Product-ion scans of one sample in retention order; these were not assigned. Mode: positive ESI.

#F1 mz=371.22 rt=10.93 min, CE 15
msms:
  339.19: 8.81
  255.09: 18.48
  237.10: 31.10
  221.10: 11.54
  197.06: 31.74
  195.04: 62.16
  179.05: 100.00
  137.02: 15.95
  121.02: 20.40
  119.01: 41.43

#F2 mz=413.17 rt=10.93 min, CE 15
msms:
  413.18: 64.26
  376.14: 62.11
  372.33: 69.68
  335.24: 60.60
  294.54: 65.92
  293.06: 70.85
  293.05: 58.15
  249.06: 100.00
  190.97: 56.84
  174.97: 77.25

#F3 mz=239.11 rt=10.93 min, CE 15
msms:
  197.04: 51.61
  196.06: 47.85
  195.98: 70.41
  193.00: 61.82
  179.05: 82.18
  155.10: 72.56
  135.00: 65.04
  133.06: 52.69
  123.04: 54.83
  119.01: 100.00

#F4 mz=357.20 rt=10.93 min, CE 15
msms:
  195.04: 59.77
  180.05: 25.42
  179.05: 100.00
  171.03: 11.54
  138.06: 9.16
  133.02: 8.73
  121.02: 11.53
  119.01: 35.21
  93.14: 9.09
  75.03: 11.02

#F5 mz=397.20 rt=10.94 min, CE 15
msms:
  397.19: 100.00
  237.09: 18.42
  221.10: 10.47
  197.06: 15.17
  195.05: 22.50
  180.05: 14.60
  179.05: 66.41
  137.02: 11.11
  121.02: 17.60
  119.01: 29.39

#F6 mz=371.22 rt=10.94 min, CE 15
msms:
  255.09: 11.36
  237.10: 26.81
  219.08: 10.89
  197.06: 22.06
  195.04: 49.49
  179.05: 100.00
  137.02: 18.70
  121.02: 17.37
  119.10: 10.30
  119.01: 33.50

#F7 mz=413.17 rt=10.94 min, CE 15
msms:
  404.42: 26.68
  317.16: 37.72
  291.26: 33.06
  225.13: 34.74
  179.05: 100.00
  174.97: 46.61
  135.09: 33.47
  130.89: 27.54
  111.99: 31.35
  104.07: 28.81

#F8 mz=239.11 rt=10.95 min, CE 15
msms:
  199.20: 65.19
  197.97: 60.69
  197.04: 52.69
  192.99: 99.12
  179.05: 64.31
  178.98: 54.44
  167.09: 84.81
  144.48: 58.94
  142.09: 81.25
  111.13: 100.00

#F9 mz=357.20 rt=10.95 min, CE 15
msms:
  219.08: 25.49
  202.07: 20.15
  195.04: 87.11
  181.05: 29.71
  180.05: 39.53
  179.05: 38.04
  179.05: 100.00
  119.01: 52.98
  81.50: 25.90
  54.29: 19.87

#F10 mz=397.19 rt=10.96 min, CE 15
msms:
  397.19: 100.00
  381.32: 13.21
  237.09: 18.93
  221.10: 13.43
  197.06: 19.67
  195.04: 45.26
  179.05: 81.79
  121.02: 12.21
  119.10: 16.83
  119.01: 15.76

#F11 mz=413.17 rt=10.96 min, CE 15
msms:
  413.40: 59.13
  413.16: 51.71
  379.25: 60.60
  357.33: 73.88
  351.26: 100.00
  251.58: 78.32
  179.04: 51.86
  174.97: 48.27
  161.15: 43.36
  121.02: 47.78

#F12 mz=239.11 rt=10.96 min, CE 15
msms:
  225.09: 45.63
  180.05: 41.82
  179.98: 49.10
  179.05: 100.00
  178.98: 83.64
  165.00: 45.90
  151.07: 50.00
  136.00: 43.19
  135.00: 40.92
  119.01: 48.63

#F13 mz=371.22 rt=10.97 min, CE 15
msms:
  255.09: 14.72
  237.09: 22.66
  221.10: 10.49
  219.08: 12.15
  197.06: 24.99
  195.04: 55.96
  179.05: 100.00
  137.02: 11.20
  121.02: 10.99
  119.01: 31.05

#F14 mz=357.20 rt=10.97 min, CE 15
msms:
  281.86: 13.79
  273.11: 13.22
  255.09: 15.20
  237.09: 18.59
  197.06: 15.23
  195.04: 65.14
  180.05: 16.20
  179.05: 100.00
  159.07: 15.54
  119.01: 17.10

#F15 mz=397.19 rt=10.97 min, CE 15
msms:
  397.19: 72.95
  255.09: 16.56
  221.10: 15.80
  197.06: 11.53
  196.05: 12.26
  195.04: 51.12
  179.05: 100.00
  137.02: 10.78
  119.09: 19.15
  119.01: 37.08

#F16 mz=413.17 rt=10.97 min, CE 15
msms:
  413.30: 99.02
  413.26: 72.80
  398.40: 76.71
  339.19: 63.09
  311.07: 65.04
  293.06: 91.89
  287.09: 100.00
  285.27: 97.07
  135.02: 78.66
  133.10: 76.71

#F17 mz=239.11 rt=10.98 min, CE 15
msms:
  230.21: 64.26
  225.06: 79.93
  195.04: 79.15
  194.98: 100.00
  179.98: 83.84
  178.98: 93.21
  170.13: 75.98
  143.20: 65.04
  69.15: 84.62
  62.99: 91.65

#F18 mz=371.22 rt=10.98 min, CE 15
msms:
  255.09: 12.76
  237.10: 23.35
  221.10: 12.12
  219.08: 11.46
  197.06: 31.08
  195.04: 61.77
  179.05: 100.00
  137.02: 17.69
  121.02: 20.35
  119.01: 33.13

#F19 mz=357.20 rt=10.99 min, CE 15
msms:
  315.36: 14.39
  225.89: 14.31
  197.06: 16.85
  195.05: 25.95
  195.04: 28.88
  179.05: 22.67
  179.05: 100.00
  173.27: 12.46
  137.02: 17.46
  119.01: 38.96

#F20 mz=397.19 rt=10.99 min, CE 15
msms:
  397.19: 100.00
  237.10: 23.86
  213.05: 9.64
  197.06: 36.69
  196.05: 17.16
  195.04: 48.19
  180.05: 13.71
  179.05: 98.58
  137.02: 18.97
  119.01: 40.67

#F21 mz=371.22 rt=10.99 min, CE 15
msms:
  255.09: 18.02
  237.09: 25.17
  221.10: 17.21
  219.08: 14.21
  197.06: 27.66
  195.04: 56.64
  179.05: 100.00
  137.02: 16.37
  121.02: 16.31
  119.01: 39.53

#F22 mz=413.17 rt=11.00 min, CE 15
msms:
  413.16: 39.18
  413.12: 37.45
  379.30: 100.00
  293.06: 92.68
  221.10: 43.85
  210.07: 50.24
  197.06: 43.85
  175.08: 44.29
  174.97: 41.55
  119.09: 37.94

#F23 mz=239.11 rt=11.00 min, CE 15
msms:
  197.04: 60.69
  194.98: 77.49
  179.98: 49.51
  179.05: 46.07
  179.03: 64.16
  178.98: 100.00
  170.06: 33.15
  148.03: 52.10
  136.03: 40.04
  119.01: 63.72

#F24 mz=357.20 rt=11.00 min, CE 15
msms:
  255.09: 28.86
  237.10: 30.49
  219.08: 38.87
  196.05: 22.28
  195.04: 47.68
  180.05: 56.98
  179.05: 100.00
  135.07: 24.67
  119.01: 50.73
  75.03: 25.12

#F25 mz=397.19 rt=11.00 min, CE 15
msms:
  397.19: 100.00
  237.09: 12.70
  221.10: 14.64
  198.06: 9.86
  197.06: 17.92
  195.04: 51.61
  180.05: 13.59
  179.05: 63.38
  137.02: 11.89
  119.01: 26.90

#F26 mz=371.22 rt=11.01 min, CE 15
msms:
  239.11: 12.35
  237.10: 19.08
  221.10: 10.78
  219.08: 11.22
  197.06: 22.62
  195.04: 46.41
  179.05: 100.00
  137.02: 11.07
  121.02: 13.59
  119.01: 33.13

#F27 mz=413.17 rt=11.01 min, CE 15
msms:
  413.39: 51.95
  372.39: 42.21
  350.86: 100.00
  326.34: 79.88
  265.12: 49.34
  231.12: 90.92
  218.06: 59.72
  179.04: 78.37
  174.97: 68.75
  119.01: 59.08

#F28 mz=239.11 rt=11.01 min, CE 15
msms:
  197.04: 57.23
  196.05: 73.00
  195.98: 89.06
  193.00: 77.39
  167.09: 59.13
  164.01: 100.00
  148.93: 87.60
  147.13: 65.67
  119.01: 84.67
  118.02: 73.00

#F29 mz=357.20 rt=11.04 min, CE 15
msms:
  255.08: 34.13
  227.71: 33.33
  195.05: 64.99
  180.05: 40.97
  179.05: 100.00
  149.21: 35.86
  121.03: 36.69
  110.01: 49.02
  88.07: 37.82
  78.17: 40.06

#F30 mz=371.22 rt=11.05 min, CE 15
msms:
  255.09: 22.03
  237.10: 26.29
  221.10: 11.41
  219.08: 15.38
  197.06: 25.34
  195.04: 56.10
  179.05: 100.00
  137.02: 13.24
  121.02: 20.81
  119.01: 33.64

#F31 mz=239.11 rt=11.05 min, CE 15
msms:
  209.14: 42.99
  200.22: 37.38
  196.05: 42.07
  180.98: 37.16
  178.98: 37.38
  154.60: 37.84
  152.07: 38.79
  137.01: 36.91
  119.01: 62.16
  117.08: 100.00

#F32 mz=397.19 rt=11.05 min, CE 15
msms:
  397.20: 86.47
  255.08: 23.34
  237.10: 21.80
  197.06: 15.08
  196.05: 12.83
  195.04: 66.89
  180.05: 16.30
  179.05: 100.00
  137.02: 23.05
  119.01: 32.25

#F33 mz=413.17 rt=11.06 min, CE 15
msms:
  394.37: 64.16
  354.30: 38.87
  343.20: 38.87
  293.06: 39.77
  195.04: 55.66
  189.94: 37.50
  179.05: 100.00
  146.00: 44.29
  115.07: 41.58
  106.07: 38.87

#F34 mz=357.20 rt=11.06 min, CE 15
msms:
  325.24: 22.41
  255.08: 17.22
  237.09: 50.24
  221.10: 15.54
  197.06: 30.86
  195.04: 21.95
  180.05: 15.92
  179.05: 100.00
  121.02: 29.88
  119.01: 23.72

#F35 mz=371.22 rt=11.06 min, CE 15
msms:
  255.09: 18.21
  237.10: 22.33
  219.08: 11.12
  197.06: 25.66
  195.04: 57.23
  179.05: 100.00
  137.02: 10.33
  121.02: 16.61
  119.01: 28.83
  75.03: 10.11

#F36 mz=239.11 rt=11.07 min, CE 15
msms:
  197.05: 44.78
  196.97: 31.96
  193.00: 89.36
  191.02: 27.47
  179.98: 34.42
  179.05: 32.79
  178.98: 68.02
  153.07: 33.20
  128.07: 29.91
  116.01: 100.00

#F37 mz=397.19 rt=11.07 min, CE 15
msms:
  397.19: 43.14
  255.09: 11.07
  237.09: 13.72
  197.06: 18.20
  195.04: 57.08
  180.05: 21.08
  179.05: 100.00
  137.02: 13.78
  119.10: 14.83
  119.01: 18.33

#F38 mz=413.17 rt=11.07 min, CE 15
msms:
  400.98: 58.69
  315.11: 42.21
  283.15: 38.06
  237.09: 57.81
  225.13: 36.23
  216.55: 47.71
  179.05: 100.00
  171.11: 52.29
  131.99: 44.95
  105.04: 82.57

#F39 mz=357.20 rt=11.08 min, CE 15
msms:
  255.19: 12.63
  255.09: 15.83
  219.08: 13.78
  197.06: 22.63
  195.05: 41.11
  180.05: 12.22
  179.05: 100.00
  121.02: 12.10
  119.01: 35.77
  75.03: 12.67

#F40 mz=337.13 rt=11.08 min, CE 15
msms:
  337.27: 4.17
  337.13: 100.00
  306.21: 4.16
  277.96: 3.18
  256.09: 3.97
  255.09: 12.41
  219.08: 3.02
  195.08: 3.62
  179.05: 6.87
  143.10: 3.34

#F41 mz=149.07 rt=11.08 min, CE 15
msms:
  149.07: 29.81
  131.07: 2.99
  119.01: 3.34
  116.99: 3.52
  115.02: 5.89
  115.01: 3.14
  105.07: 5.63
  105.04: 100.00
  77.04: 45.24
  75.03: 6.68

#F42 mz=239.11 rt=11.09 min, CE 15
msms:
  198.04: 50.98
  197.04: 45.95
  197.03: 41.46
  195.97: 39.82
  192.99: 100.00
  180.97: 36.91
  179.05: 55.37
  164.01: 40.80
  136.98: 37.89
  127.06: 38.87

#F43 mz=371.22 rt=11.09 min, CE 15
msms:
  255.09: 16.67
  239.11: 9.11
  237.10: 28.10
  197.06: 28.83
  195.04: 64.31
  179.05: 100.00
  137.02: 13.92
  121.02: 19.95
  119.10: 8.58
  119.01: 30.83

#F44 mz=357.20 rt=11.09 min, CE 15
msms:
  325.24: 23.44
  321.07: 8.12
  255.19: 9.04
  255.09: 8.67
  195.05: 47.53
  180.05: 27.88
  179.05: 100.00
  142.10: 16.99
  121.03: 9.43
  119.01: 24.13

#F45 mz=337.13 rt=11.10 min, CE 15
msms:
  337.23: 7.78
  337.13: 100.00
  337.11: 7.95
  321.28: 7.18
  270.87: 7.18
  255.09: 15.00
  219.08: 7.60
  195.08: 8.81
  187.00: 8.20
  115.07: 7.35

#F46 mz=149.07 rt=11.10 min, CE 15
msms:
  149.07: 34.57
  135.00: 3.25
  133.02: 3.64
  106.05: 15.58
  105.16: 7.90
  105.04: 100.00
  102.52: 4.65
  88.96: 3.80
  78.05: 4.50
  77.04: 43.43

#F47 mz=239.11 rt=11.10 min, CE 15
msms:
  222.07: 32.91
  197.09: 34.20
  197.04: 85.11
  193.00: 34.20
  178.97: 38.09
  155.10: 59.33
  153.02: 35.50
  137.05: 35.06
  137.02: 100.00
  121.08: 38.09

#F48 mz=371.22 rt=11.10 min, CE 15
msms:
  255.09: 13.83
  237.10: 17.42
  219.08: 9.24
  197.06: 19.06
  195.04: 56.10
  179.05: 100.00
  137.02: 11.49
  121.02: 16.83
  119.01: 28.05
  75.03: 8.72

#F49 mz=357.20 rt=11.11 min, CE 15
msms:
  325.24: 28.25
  255.19: 11.94
  197.06: 13.77
  196.04: 14.12
  195.04: 38.31
  189.20: 18.35
  180.05: 18.03
  179.05: 100.00
  142.10: 18.27
  119.01: 45.46

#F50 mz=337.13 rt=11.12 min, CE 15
msms:
  337.26: 7.67
  337.13: 100.00
  321.23: 6.39
  318.53: 10.96
  255.08: 9.07
  195.08: 5.76
  185.52: 8.28
  185.10: 5.52
  180.81: 6.07
  129.08: 4.81

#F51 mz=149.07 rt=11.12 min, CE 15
msms:
  149.07: 69.19
  135.01: 28.59
  134.02: 10.70
  128.34: 7.86
  114.89: 6.55
  110.84: 7.20
  106.04: 15.72
  105.04: 100.00
  95.06: 12.01
  77.04: 31.23

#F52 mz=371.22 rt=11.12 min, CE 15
msms:
  255.08: 10.00
  237.10: 20.73
  221.10: 13.42
  219.08: 12.92
  197.06: 20.54
  195.05: 49.56
  179.05: 100.00
  137.02: 14.89
  121.02: 16.24
  119.01: 25.05

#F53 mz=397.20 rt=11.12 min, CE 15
msms:
  397.20: 87.30
  255.09: 17.13
  237.10: 13.89
  197.06: 23.67
  195.04: 50.05
  180.05: 12.95
  179.05: 100.00
  121.02: 17.27
  119.09: 12.55
  119.01: 21.07

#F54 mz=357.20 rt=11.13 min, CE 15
msms:
  325.23: 14.89
  269.27: 10.60
  255.19: 17.09
  237.10: 10.44
  197.06: 12.55
  196.05: 17.00
  195.04: 45.14
  180.05: 17.58
  179.05: 100.00
  119.00: 13.65

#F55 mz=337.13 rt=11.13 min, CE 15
msms:
  337.26: 35.77
  337.14: 25.90
  337.13: 100.00
  327.17: 23.24
  319.34: 26.44
  256.09: 31.67
  255.09: 50.83
  193.06: 21.19
  179.05: 32.35
  169.07: 17.77

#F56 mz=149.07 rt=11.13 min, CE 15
msms:
  149.07: 31.20
  133.28: 17.87
  133.02: 17.87
  124.00: 6.43
  121.02: 5.17
  105.04: 100.00
  104.99: 15.71
  83.93: 6.24
  77.04: 30.93
  66.14: 6.45

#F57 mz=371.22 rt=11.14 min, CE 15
msms:
  255.09: 19.02
  237.10: 26.39
  221.10: 11.25
  219.08: 8.26
  197.06: 25.37
  195.04: 63.04
  179.05: 100.00
  137.02: 15.36
  121.02: 15.17
  119.01: 34.86

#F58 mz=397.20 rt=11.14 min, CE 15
msms:
  397.19: 94.48
  255.09: 20.18
  237.09: 25.88
  221.10: 12.73
  197.06: 22.12
  195.04: 50.44
  180.05: 16.02
  179.05: 100.00
  121.02: 15.78
  119.01: 40.09

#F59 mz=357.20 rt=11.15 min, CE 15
msms:
  338.88: 17.21
  316.03: 16.71
  195.08: 16.20
  195.04: 90.09
  193.06: 19.12
  180.05: 18.23
  179.05: 20.63
  179.05: 100.00
  138.02: 22.64
  119.01: 54.64

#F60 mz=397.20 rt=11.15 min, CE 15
msms:
  397.20: 71.97
  255.09: 14.28
  239.11: 9.66
  237.10: 17.96
  197.06: 19.24
  195.05: 38.70
  180.05: 11.75
  179.05: 100.00
  119.01: 27.44
  75.03: 11.93

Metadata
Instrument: Waters SYNAPT G2-S
